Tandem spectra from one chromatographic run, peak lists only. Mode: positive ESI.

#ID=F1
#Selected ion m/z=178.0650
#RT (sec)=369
70.066|100.0
74.027|14.9
71.069|11.2
88.027|11.2
114.062|11.2
61.012|7.4
96.052|7.4
113.073|7.4
115.077|7.4
42.045|3.7
$$$$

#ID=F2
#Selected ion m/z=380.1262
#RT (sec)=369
148.050|100.0
233.066|65.5
76.024|42.3
130.032|25.9
162.026|25.6
84.047|17.7
114.039|17.7
234.086|17.7
179.052|13.3
216.081|13.3
$$$$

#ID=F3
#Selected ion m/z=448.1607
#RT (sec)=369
280.106|100.0
104.110|39.4
221.026|22.6
191.043|11.2
86.100|7.5
233.063|7.5
60.077|3.7
75.020|3.7
85.098|3.7
130.049|3.7
$$$$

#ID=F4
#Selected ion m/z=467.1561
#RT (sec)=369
467.159|100.0
287.076|3.4
335.111|3.4
203.062|2.7
280.101|2.0
292.136|2.0
129.105|1.3
221.028|1.3
313.107|1.3
49.007|0.7
$$$$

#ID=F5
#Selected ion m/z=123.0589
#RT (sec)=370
42.036|100.0
80.053|55.1
41.028|19.8
78.035|18.5
123.060|8.2
53.043|4.1
81.047|4.1
82.057|4.1
96.045|4.1
40.019|2.0
$$$$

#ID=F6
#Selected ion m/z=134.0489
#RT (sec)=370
74.027|100.0
43.019|41.2
70.033|25.9
46.030|13.3
64.927|8.9
75.027|8.9
42.035|4.4
44.013|4.4
53.899|4.4
54.993|4.4
$$$$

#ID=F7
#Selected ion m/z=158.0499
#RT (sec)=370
70.032|100.0
43.019|97.1
112.076|88.3
83.062|50.1
99.011|50.1
110.076|50.1
60.046|40.1
82.056|40.1
84.068|40.1
88.041|40.1
$$$$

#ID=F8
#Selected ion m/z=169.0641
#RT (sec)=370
134.062|100.0
96.048|73.6
69.058|17.2
81.043|17.2
124.077|17.2
152.073|17.2
41.035|8.6
56.055|8.6
57.075|8.6
59.049|8.6
$$$$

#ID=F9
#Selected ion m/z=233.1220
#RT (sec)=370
72.082|100.0
55.054|10.5
88.044|5.7
74.027|4.3
84.047|4.3
58.065|2.9
116.038|2.9
132.013|2.9
134.047|2.9
$$$$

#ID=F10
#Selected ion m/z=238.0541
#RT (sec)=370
195.008|100.0
115.037|9.8
176.997|9.7
120.969|5.1
126.057|3.9
145.996|3.9
$$$$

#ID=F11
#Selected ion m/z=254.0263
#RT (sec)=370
136.934|100.0
161.967|80.0
192.959|60.0
195.012|60.0
59.051|40.0
83.975|40.0
210.132|40.0
43.019|20.0
57.034|20.0
68.045|20.0
$$$$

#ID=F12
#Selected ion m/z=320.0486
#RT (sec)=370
44.050|100.0
258.993|19.6
114.059|15.7
76.022|9.4
84.048|9.4
88.021|9.4
175.121|9.4
240.978|9.4
130.097|6.3
156.067|6.3
$$$$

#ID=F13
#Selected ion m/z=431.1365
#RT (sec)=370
216.073|100.0
62.062|41.1
198.058|35.8
44.052|32.1
173.024|6.8
$$$$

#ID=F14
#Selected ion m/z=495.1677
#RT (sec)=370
280.101|100.0
221.024|20.9
104.111|16.3
216.069|7.0
198.056|5.7
62.061|3.4
86.102|2.3
147.076|2.3
269.003|2.3
431.264|2.3
$$$$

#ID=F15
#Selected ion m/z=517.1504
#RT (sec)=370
280.101|100.0
221.026|32.1
104.108|25.9
129.903|4.7
216.069|4.7
260.035|4.7
42.011|2.3
86.099|2.3
98.979|2.3
129.106|2.3
$$$$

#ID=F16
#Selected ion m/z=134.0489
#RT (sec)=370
74.027|100.0
70.029|31.6
43.021|15.8
46.033|10.5
64.926|10.5
88.041|10.5
54.910|5.3
75.006|5.3
80.055|5.3
86.100|5.3
$$$$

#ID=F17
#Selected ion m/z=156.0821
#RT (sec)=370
110.075|100.0
83.062|63.4
93.047|34.7
82.054|18.3
56.050|9.0
95.062|7.8
81.045|7.1
68.050|3.8
$$$$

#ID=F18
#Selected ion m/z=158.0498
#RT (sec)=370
110.075|100.0
83.062|54.4
93.047|35.0
81.048|20.2
70.030|18.3
99.010|17.2
60.046|16.7
82.054|15.2
43.019|14.6
88.041|9.8
$$$$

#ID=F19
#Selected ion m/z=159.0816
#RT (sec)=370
70.068|100.0
43.054|4.7
113.076|3.6
68.051|3.1
41.039|2.5
$$$$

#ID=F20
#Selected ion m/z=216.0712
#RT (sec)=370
44.051|100.0
98.986|3.4
$$$$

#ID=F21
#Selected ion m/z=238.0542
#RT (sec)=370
195.008|100.0
44.050|19.8
115.039|11.6
176.997|8.4
98.986|6.9
145.999|3.8
62.060|2.3
120.968|2.3
$$$$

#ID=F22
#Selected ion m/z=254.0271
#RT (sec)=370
161.969|100.0
136.933|61.1
177.001|38.2
195.014|38.2
118.920|28.6
148.019|19.1
192.963|19.1
43.019|9.5
44.050|9.5
55.979|9.5
$$$$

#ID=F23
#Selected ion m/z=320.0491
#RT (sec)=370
44.051|100.0
258.991|13.9
240.982|11.7
136.934|7.0
219.031|7.0
114.062|4.7
156.071|4.7
202.964|4.7
41.031|2.3
42.902|2.3
$$$$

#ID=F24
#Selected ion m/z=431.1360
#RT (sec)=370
216.071|100.0
44.051|45.0
62.061|38.3
198.060|36.5
173.027|5.5
$$$$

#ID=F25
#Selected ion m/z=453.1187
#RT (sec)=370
238.054|100.0
195.008|61.0
176.997|17.3
216.075|10.2
198.056|3.0
$$$$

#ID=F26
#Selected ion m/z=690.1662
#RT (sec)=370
260.037|100.0
475.102|98.8
238.052|45.4
195.004|11.0
176.995|8.7
497.091|8.4
414.045|5.6
383.046|3.4
102.869|2.2
167.981|2.2
$$$$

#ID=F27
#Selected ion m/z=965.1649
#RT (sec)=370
965.165|100.0
750.109|8.8
260.039|5.8
475.096|4.7
904.124|3.2
690.138|1.9
497.100|1.3
566.934|1.3
618.885|1.3
723.592|1.3
$$$$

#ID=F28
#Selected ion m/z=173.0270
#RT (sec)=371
98.989|100.0
70.069|46.4
80.978|34.8
82.068|23.2
46.010|11.6
57.036|11.6
83.050|11.6
84.044|11.6
85.016|11.6
94.019|11.6
$$$$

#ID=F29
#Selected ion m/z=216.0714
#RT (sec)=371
44.051|100.0
98.986|3.5
$$$$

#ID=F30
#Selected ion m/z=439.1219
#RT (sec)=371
44.051|100.0
98.986|50.4
198.060|49.1
62.061|46.1
216.069|43.5
242.072|20.3
224.057|15.5
353.039|12.4
335.023|9.3
57.033|6.2
$$$$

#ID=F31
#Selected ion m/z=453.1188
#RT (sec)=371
238.052|100.0
195.008|70.3
176.997|16.0
$$$$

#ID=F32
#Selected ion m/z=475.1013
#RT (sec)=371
260.041|100.0
238.057|20.5
198.981|15.0
195.010|8.9
167.987|7.9
242.026|2.5
$$$$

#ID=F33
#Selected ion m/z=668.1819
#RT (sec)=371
238.054|100.0
453.105|27.6
392.051|7.2
260.037|5.8
475.099|4.0
195.006|3.8
216.077|2.7
361.051|2.0
607.114|2.0
$$$$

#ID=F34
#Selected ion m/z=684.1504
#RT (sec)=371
469.080|100.0
408.036|31.0
684.145|10.1
254.030|6.4
238.054|5.6
426.041|3.9
429.110|3.9
623.106|3.9
216.066|3.1
364.997|2.3
$$$$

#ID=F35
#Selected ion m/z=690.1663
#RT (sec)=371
260.037|100.0
475.099|72.9
469.077|9.3
238.054|7.2
497.084|6.1
408.030|4.3
690.161|4.3
383.029|3.5
414.045|3.5
$$$$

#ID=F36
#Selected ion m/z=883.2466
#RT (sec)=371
453.120|100.0
668.172|95.4
238.050|15.7
883.240|8.8
260.037|8.5
475.111|7.8
431.127|3.3
690.172|3.3
216.064|2.5
607.132|2.5
$$$$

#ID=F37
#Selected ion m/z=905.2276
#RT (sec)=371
690.168|100.0
475.102|51.9
453.117|16.3
905.227|14.9
668.193|8.3
238.054|3.1
260.032|3.1
629.084|2.3
844.145|2.3
$$$$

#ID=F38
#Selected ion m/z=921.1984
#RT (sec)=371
706.135|100.0
921.204|10.0
491.058|8.8
690.164|6.9
645.074|2.9
475.102|2.9
$$$$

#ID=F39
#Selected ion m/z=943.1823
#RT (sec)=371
728.121|100.0
943.181|27.6
706.128|9.2
667.053|5.4
513.053|2.9
882.091|2.2
921.195|2.2
$$$$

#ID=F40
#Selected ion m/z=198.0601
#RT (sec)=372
70.067|100.0
44.051|64.3
74.026|29.9
113.072|22.9
88.044|17.2
98.978|10.9
116.038|6.3
114.059|4.7
153.066|4.7
60.047|3.1
$$$$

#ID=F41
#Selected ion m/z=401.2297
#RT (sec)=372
401.234|100.0
304.172|47.6
340.024|37.6
116.071|36.6
70.066|30.7
286.159|29.4
254.019|22.3
112.092|14.7
197.991|14.7
210.976|14.7
$$$$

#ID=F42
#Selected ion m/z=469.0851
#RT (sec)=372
364.981|100.0
346.968|86.9
382.996|52.5
408.027|52.1
254.021|25.6
426.041|21.9
290.941|17.5
315.978|13.1
401.234|13.1
192.953|8.7
$$$$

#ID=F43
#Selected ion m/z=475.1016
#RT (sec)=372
260.037|100.0
198.983|24.2
167.983|5.9
242.030|2.9
$$$$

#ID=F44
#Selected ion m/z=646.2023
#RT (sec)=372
216.070|100.0
260.034|12.1
431.133|6.3
198.977|4.3
62.061|3.2
198.072|3.2
408.025|2.1
469.089|2.1
471.094|2.1
$$$$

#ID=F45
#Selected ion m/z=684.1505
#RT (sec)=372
469.089|100.0
408.027|41.3
684.144|17.0
216.070|10.3
426.038|4.0
254.019|3.3
429.101|3.3
$$$$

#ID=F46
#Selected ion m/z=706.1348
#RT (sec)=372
491.061|100.0
430.010|28.0
706.127|23.1
276.007|20.8
469.089|15.4
254.025|9.6
408.027|9.6
368.960|7.7
238.056|5.8
684.148|5.8
$$$$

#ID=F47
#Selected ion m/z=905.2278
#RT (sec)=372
690.164|100.0
475.095|57.1
905.222|9.0
238.056|4.6
260.039|3.7
453.120|3.7
491.061|3.7
629.101|2.8
712.160|2.8
$$$$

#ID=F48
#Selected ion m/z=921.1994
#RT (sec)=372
706.139|100.0
921.195|16.6
491.077|11.8
690.149|5.2
475.099|4.1
238.052|2.2
645.088|2.2
$$$$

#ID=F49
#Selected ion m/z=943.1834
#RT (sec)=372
728.121|100.0
943.177|27.5
706.142|6.1
513.059|4.6
667.064|3.5
$$$$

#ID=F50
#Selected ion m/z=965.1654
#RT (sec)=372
965.169|100.0
728.121|11.1
750.120|10.0
904.128|2.5
943.164|2.5
566.944|1.5
667.053|1.0
696.010|1.0
962.154|1.0
125.838|0.5
$$$$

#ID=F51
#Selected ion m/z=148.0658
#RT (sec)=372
84.048|100.0
56.052|25.6
41.041|7.7
$$$$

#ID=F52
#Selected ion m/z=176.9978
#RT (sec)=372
84.047|100.0
56.051|25.1
71.070|15.1
70.066|14.7
114.078|4.2
102.059|2.2
$$$$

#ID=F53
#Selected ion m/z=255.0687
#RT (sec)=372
123.059|100.0
106.031|12.6
73.029|10.1
70.067|7.5
80.053|7.5
126.027|7.5
45.035|5.0
78.034|5.0
97.031|5.0
238.043|5.0
$$$$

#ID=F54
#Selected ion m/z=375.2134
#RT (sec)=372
375.212|100.0
175.125|45.7
158.096|33.8
70.067|25.6
245.136|24.0
357.199|16.4
112.089|13.5
130.064|13.1
116.074|12.7
220.003|11.6
$$$$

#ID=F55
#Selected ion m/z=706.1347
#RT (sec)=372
491.071|100.0
276.014|52.1
430.016|40.9
706.135|25.0
375.214|18.1
254.025|16.2
238.054|13.0
116.073|9.7
112.094|6.5
158.091|6.5
$$$$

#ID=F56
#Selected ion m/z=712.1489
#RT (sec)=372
497.087|100.0
712.145|7.5
260.039|6.5
238.063|5.7
651.088|4.9
195.010|2.9
491.071|2.9
590.026|2.9
$$$$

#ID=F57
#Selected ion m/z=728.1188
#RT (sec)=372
513.056|100.0
667.053|51.3
497.078|32.3
276.012|28.7
606.003|19.6
260.032|13.0
254.030|9.7
452.001|9.7
544.959|9.7
238.061|6.5
$$$$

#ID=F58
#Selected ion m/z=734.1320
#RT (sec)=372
734.136|100.0
497.090|28.2
260.037|11.1
513.056|6.7
728.090|6.7
54.903|4.4
103.965|4.4
276.014|4.4
667.067|4.4
142.096|2.2
$$$$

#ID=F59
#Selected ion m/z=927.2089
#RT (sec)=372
712.138|100.0
497.081|19.8
348.081|10.6
786.190|4.8
439.124|4.1
651.081|4.1
866.115|2.5
$$$$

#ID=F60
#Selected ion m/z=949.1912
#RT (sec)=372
949.190|100.0
734.136|61.9
712.142|7.9
888.120|4.9
927.211|3.8
550.956|2.8
497.093|2.1
673.077|2.1
612.027|1.4
651.059|1.4
$$$$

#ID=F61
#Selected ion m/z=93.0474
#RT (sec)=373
66.037|100.0
93.046|66.7
55.975|33.3
67.882|33.3
72.034|33.3
88.953|33.3
40.021|28.6
42.057|28.6
42.960|28.6
44.901|28.6
$$$$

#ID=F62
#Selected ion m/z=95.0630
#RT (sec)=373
41.039|100.0
54.034|66.7
42.037|33.3
67.044|33.3
68.050|33.3
42.929|28.6
44.059|28.6
44.999|28.6
45.995|28.6
50.994|28.6
$$$$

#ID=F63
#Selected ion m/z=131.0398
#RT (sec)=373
85.050|100.0
56.050|39.5
57.055|24.1
42.042|21.8
84.046|16.6
41.039|9.6
71.016|9.6
40.027|5.7
43.018|3.8
$$$$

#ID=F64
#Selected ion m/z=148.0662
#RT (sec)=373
84.047|100.0
56.051|38.7
41.041|14.0
$$$$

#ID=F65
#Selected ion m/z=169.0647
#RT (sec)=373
84.048|100.0
56.051|24.3
$$$$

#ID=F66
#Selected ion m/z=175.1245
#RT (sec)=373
70.067|100.0
60.058|12.6
72.084|4.7
84.084|2.8
86.006|2.8
101.021|2.8
116.076|2.8
130.103|2.8
147.025|2.8
$$$$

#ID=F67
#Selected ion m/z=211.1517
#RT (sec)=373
152.135|100.0
70.068|58.5
122.099|58.5
84.083|46.8
96.083|35.1
124.026|35.1
82.071|23.4
98.100|23.4
102.059|23.4
105.072|23.4
$$$$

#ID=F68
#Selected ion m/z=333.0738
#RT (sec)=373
186.012|100.0
168.001|46.2
140.007|15.2
121.994|6.4
204.028|5.8
315.067|4.1
251.051|3.3
124.008|2.4
140.991|2.4
270.039|2.4
$$$$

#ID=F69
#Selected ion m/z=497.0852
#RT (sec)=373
260.037|100.0
186.016|42.3
497.087|34.0
140.010|13.1
168.005|13.1
198.985|13.1
121.994|8.8
317.096|8.8
84.990|4.4
94.027|4.4
$$$$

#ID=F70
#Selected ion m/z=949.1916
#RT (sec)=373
348.087|100.0
949.199|99.8
734.132|43.3
439.121|23.1
786.198|18.7
888.116|11.2
136.069|7.5
428.063|7.5
612.038|7.5
109.845|3.7
$$$$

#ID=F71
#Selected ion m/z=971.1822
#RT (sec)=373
971.186|100.0
734.148|11.1
824.155|8.6
949.164|6.9
949.528|3.4
87.064|1.7
158.985|1.7
183.078|1.7
193.018|1.7
281.262|1.7
$$$$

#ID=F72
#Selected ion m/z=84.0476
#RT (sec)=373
56.051|100.0
84.050|27.8
41.040|23.4
42.035|7.5
55.020|5.9
44.014|4.6
$$$$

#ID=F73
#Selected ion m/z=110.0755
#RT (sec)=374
56.050|100.0
83.063|56.8
93.046|33.8
82.054|31.6
81.047|31.0
66.035|22.6
69.046|9.5
110.073|6.2
54.038|5.0
42.035|3.7
$$$$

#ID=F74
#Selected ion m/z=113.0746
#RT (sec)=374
83.062|100.0
66.035|75.0
110.076|75.0
68.052|50.0
95.065|50.0
41.042|25.0
42.035|25.0
43.056|25.0
54.034|25.0
56.054|25.0
$$$$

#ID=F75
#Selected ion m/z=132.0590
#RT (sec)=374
84.046|100.0
68.050|97.9
44.050|58.6
86.062|55.1
56.051|47.6
41.041|31.2
58.066|30.3
43.031|10.2
42.037|6.8
62.930|6.8
$$$$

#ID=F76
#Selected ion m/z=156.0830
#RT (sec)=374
110.075|100.0
83.063|66.8
93.047|34.4
82.054|16.3
56.051|7.7
95.063|7.5
81.047|6.2
68.051|3.5
$$$$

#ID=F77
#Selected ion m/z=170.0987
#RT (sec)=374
124.091|100.0
83.060|73.3
96.070|48.9
110.075|48.8
109.077|20.8
93.047|20.5
81.047|14.9
97.078|13.8
56.049|11.7
82.054|10.1
$$$$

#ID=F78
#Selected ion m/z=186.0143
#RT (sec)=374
124.089|100.0
96.015|44.2
121.995|44.2
67.983|35.4
56.968|26.5
83.068|26.5
140.010|26.5
81.044|17.7
82.067|17.7
86.099|17.7
$$$$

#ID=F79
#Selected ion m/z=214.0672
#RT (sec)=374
60.059|100.0
65.997|100.0
70.062|100.0
75.974|100.0
77.039|100.0
90.903|100.0
95.066|100.0
96.047|100.0
110.073|100.0
111.017|100.0
$$$$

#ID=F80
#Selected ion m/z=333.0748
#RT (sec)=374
186.012|100.0
168.001|21.1
140.008|20.4
121.994|3.9
204.024|3.9
124.009|3.1
297.047|3.1
315.067|3.1
270.044|2.3
$$$$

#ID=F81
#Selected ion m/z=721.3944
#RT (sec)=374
721.394|100.0
186.012|2.8
204.024|1.1
703.378|1.1
140.005|0.8
398.245|0.8
588.348|0.8
719.184|0.8
$$$$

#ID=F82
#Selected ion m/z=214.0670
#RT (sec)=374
70.070|100.0
83.064|33.3
91.062|33.3
93.044|33.3
112.075|33.3
134.951|28.6
135.828|28.6
137.845|28.6
139.027|28.6
140.006|28.6
$$$$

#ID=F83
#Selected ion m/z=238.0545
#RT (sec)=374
195.006|100.0
108.048|29.3
120.968|29.3
126.061|29.3
41.037|14.6
57.075|14.6
59.057|14.6
83.012|14.6
96.052|14.6
101.053|14.6
$$$$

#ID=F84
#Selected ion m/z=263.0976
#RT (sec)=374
60.046|100.0
102.059|33.4
88.042|20.2
134.047|19.5
116.038|14.1
74.028|11.9
84.047|7.1
42.034|4.8
43.018|4.8
70.029|4.8
$$$$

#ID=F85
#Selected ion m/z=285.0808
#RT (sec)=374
60.047|100.0
186.014|100.0
70.067|75.0
170.049|75.0
71.071|50.0
152.033|50.0
156.034|50.0
230.864|50.0
268.102|50.0
45.033|25.0
$$$$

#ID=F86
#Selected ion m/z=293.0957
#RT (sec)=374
293.095|100.0
130.053|63.1
58.066|35.4
84.044|26.5
147.078|26.5
110.074|17.7
161.093|17.7
249.163|17.7
56.029|8.8
74.065|8.8
$$$$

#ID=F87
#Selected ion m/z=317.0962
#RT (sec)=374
129.107|100.0
253.074|75.0
235.064|70.2
281.073|66.6
189.055|60.8
204.144|47.6
84.082|41.5
86.060|29.2
130.091|29.2
254.059|29.2
$$$$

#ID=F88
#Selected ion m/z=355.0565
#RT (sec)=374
207.991|100.0
70.071|6.8
84.047|6.8
129.107|6.8
163.041|6.8
169.105|6.8
226.009|6.8
299.082|6.8
310.179|6.8
320.007|6.8
$$$$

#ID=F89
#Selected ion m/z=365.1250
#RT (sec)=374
365.123|100.0
76.022|83.4
162.025|75.0
133.045|70.0
179.055|68.3
130.053|23.1
84.047|21.8
145.067|15.7
58.997|12.6
116.017|12.6
$$$$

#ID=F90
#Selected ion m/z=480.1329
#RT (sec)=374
333.070|100.0
315.064|41.8
186.014|22.5
308.140|6.8
365.120|6.8
162.034|4.5
462.144|4.5
41.008|2.3
41.982|2.3
69.007|2.3
$$$$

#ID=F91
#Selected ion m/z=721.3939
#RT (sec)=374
721.392|100.0
333.070|1.1
315.071|0.7
452.234|0.7
$$$$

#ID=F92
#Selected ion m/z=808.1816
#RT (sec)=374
721.396|100.0
461.108|41.8
808.186|38.9
250.102|6.5
559.087|4.8
479.094|3.2
557.111|3.2
655.106|3.2
$$$$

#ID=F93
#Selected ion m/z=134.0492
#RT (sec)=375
43.020|100.0
74.025|100.0
44.051|50.0
64.926|50.0
67.930|50.0
71.078|50.0
75.029|50.0
40.924|42.8
41.058|42.8
45.004|42.8
$$$$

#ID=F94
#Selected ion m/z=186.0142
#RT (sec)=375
56.966|100.0
96.014|100.0
121.997|80.0
72.082|60.0
44.051|40.0
67.985|40.0
70.067|40.0
83.062|40.0
84.082|40.0
86.095|40.0
$$$$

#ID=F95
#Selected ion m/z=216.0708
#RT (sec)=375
44.050|100.0
40.960|5.8
98.987|4.6
62.061|3.5
58.995|2.3
95.062|2.3
$$$$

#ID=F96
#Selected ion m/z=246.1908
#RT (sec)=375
84.083|100.0
129.104|7.6
140.006|7.6
101.111|4.6
147.117|4.6
72.085|3.1
86.065|3.1
121.995|3.1
130.095|3.1
$$$$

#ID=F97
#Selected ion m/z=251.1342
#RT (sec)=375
223.987|100.0
84.047|64.4
196.973|38.7
130.056|31.0
85.030|23.2
134.034|23.2
152.074|23.2
56.052|15.5
59.050|15.5
68.050|15.5
$$$$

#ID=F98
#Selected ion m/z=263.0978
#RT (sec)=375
60.046|100.0
102.055|55.4
88.042|48.8
134.050|35.8
70.030|34.7
116.038|19.4
74.027|15.6
84.046|15.6
85.033|11.7
112.044|11.7
$$$$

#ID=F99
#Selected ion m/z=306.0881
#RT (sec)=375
177.038|100.0
130.053|79.2
131.047|39.6
58.066|39.4
76.044|36.9
84.047|29.5
186.027|29.5
243.050|29.5
74.011|22.1
185.036|22.1
$$$$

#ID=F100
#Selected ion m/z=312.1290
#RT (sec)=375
267.102|100.0
183.079|23.2
152.034|17.4
70.067|11.6
130.053|11.6
133.036|11.6
177.036|11.6
219.082|11.6
228.904|11.6
237.094|11.6
$$$$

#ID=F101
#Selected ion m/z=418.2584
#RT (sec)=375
418.256|100.0
227.122|48.4
244.151|27.1
175.113|17.4
70.068|10.5
148.068|7.0
173.132|7.0
183.129|7.0
211.159|7.0
218.157|7.0
$$$$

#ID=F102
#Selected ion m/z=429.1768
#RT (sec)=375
429.176|100.0
309.128|29.2
358.137|15.7
123.056|7.9
226.079|7.9
143.034|5.9
225.095|5.9
243.111|5.9
260.036|5.9
412.145|5.9
$$$$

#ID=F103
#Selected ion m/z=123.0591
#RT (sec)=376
80.050|100.0
42.034|86.8
78.038|61.2
123.062|26.1
82.055|13.0
96.051|13.0
40.022|6.5
41.028|6.5
41.915|6.5
53.045|6.5
$$$$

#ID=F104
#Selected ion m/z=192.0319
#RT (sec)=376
146.028|100.0
58.996|75.0
62.982|50.0
88.040|50.0
100.023|50.0
42.037|25.0
45.025|25.0
69.092|25.0
70.031|25.0
73.013|25.0
$$$$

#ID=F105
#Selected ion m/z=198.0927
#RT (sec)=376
98.978|100.0
153.074|27.1
138.050|18.1
44.050|9.1
50.939|9.1
54.984|9.1
59.066|9.1
61.937|9.1
62.934|9.1
73.004|9.1
$$$$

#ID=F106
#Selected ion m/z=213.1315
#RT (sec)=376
70.065|100.0
110.074|11.3
116.071|5.6
156.076|5.6
43.056|2.8
65.937|2.8
67.059|2.8
71.055|2.8
82.013|2.8
93.049|2.8
$$$$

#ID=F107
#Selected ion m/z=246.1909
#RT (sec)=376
84.082|100.0
130.091|8.1
129.104|3.9
140.007|3.9
167.999|3.9
70.070|3.1
72.082|3.1
100.040|3.1
56.049|2.3
229.164|2.3
$$$$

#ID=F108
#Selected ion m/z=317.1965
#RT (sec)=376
84.080|100.0
129.106|91.3
147.115|59.5
189.055|45.8
114.059|35.8
204.144|35.1
235.064|29.9
130.093|27.4
44.050|21.9
317.198|21.9
$$$$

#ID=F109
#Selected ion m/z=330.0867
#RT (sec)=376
330.084|100.0
285.062|71.1
201.036|60.5
313.061|42.2
152.034|27.0
312.078|19.7
256.036|18.1
98.023|14.5
151.052|14.5
184.009|14.5
$$$$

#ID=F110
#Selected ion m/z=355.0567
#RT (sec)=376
207.993|100.0
70.064|17.9
179.997|17.9
201.036|17.9
131.047|12.0
169.112|12.0
258.154|12.0
273.065|12.0
285.071|12.0
292.025|12.0
$$$$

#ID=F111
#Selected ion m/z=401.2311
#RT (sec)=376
401.228|100.0
286.161|70.9
116.071|48.8
207.991|27.3
304.174|21.8
112.095|16.4
115.090|16.4
226.127|16.4
255.160|16.4
70.070|10.9
$$$$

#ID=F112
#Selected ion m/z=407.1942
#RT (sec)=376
126.055|100.0
187.077|90.6
170.053|76.1
70.070|45.7
204.102|45.7
84.047|30.4
87.055|30.4
130.059|30.4
138.061|30.4
155.084|30.4
$$$$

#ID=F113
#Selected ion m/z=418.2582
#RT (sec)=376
418.259|100.0
227.122|54.1
244.153|16.9
314.199|11.6
60.048|7.0
70.067|7.0
72.082|7.0
115.087|7.0
175.117|7.0
185.101|7.0
$$$$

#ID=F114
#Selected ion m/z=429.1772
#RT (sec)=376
309.125|100.0
358.132|90.9
243.107|88.7
123.056|81.0
143.033|27.8
340.114|27.8
418.256|27.8
148.068|18.5
199.125|18.5
209.063|18.5
$$$$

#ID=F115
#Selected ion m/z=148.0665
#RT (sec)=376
84.048|100.0
56.052|22.7
41.041|6.7
$$$$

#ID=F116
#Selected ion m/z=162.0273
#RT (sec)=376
84.047|100.0
56.050|15.5
85.032|7.5
43.019|4.3
60.082|4.2
103.041|3.5
57.035|2.4
102.094|2.3
$$$$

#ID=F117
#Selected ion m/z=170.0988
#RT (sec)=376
124.090|100.0
83.063|61.5
96.070|43.8
81.045|20.2
109.076|16.3
97.080|15.2
68.050|13.9
56.050|12.2
95.063|10.1
107.062|4.2
$$$$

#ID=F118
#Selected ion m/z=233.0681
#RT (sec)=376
84.044|100.0
58.998|60.0
70.069|60.0
76.025|60.0
83.068|40.0
86.992|40.0
190.165|40.0
40.962|20.0
45.922|20.0
60.901|20.0
$$$$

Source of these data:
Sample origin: Homo sapiens
MS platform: ABI Sciex 6600 TripleTOF
Preparation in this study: Cells extracted with acetonitrile:methanol:water 2:2:1 with labeled internal standards, homogenized, sonicated, dried, reconstituted in 50% acetonitrile; HILIC (BEH Amide) UPLC with TripleTOF 6600 IDA, positive mode.
Material: breast cancer cells
Strain: MCF-7
Genotype: YEATS7 knockdown
Run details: chromatography: Reversed phase; ACQUITY UPLC BEH Amide (100 x 2.1mm,1.7um); sample source: MCF-7 cell
Study: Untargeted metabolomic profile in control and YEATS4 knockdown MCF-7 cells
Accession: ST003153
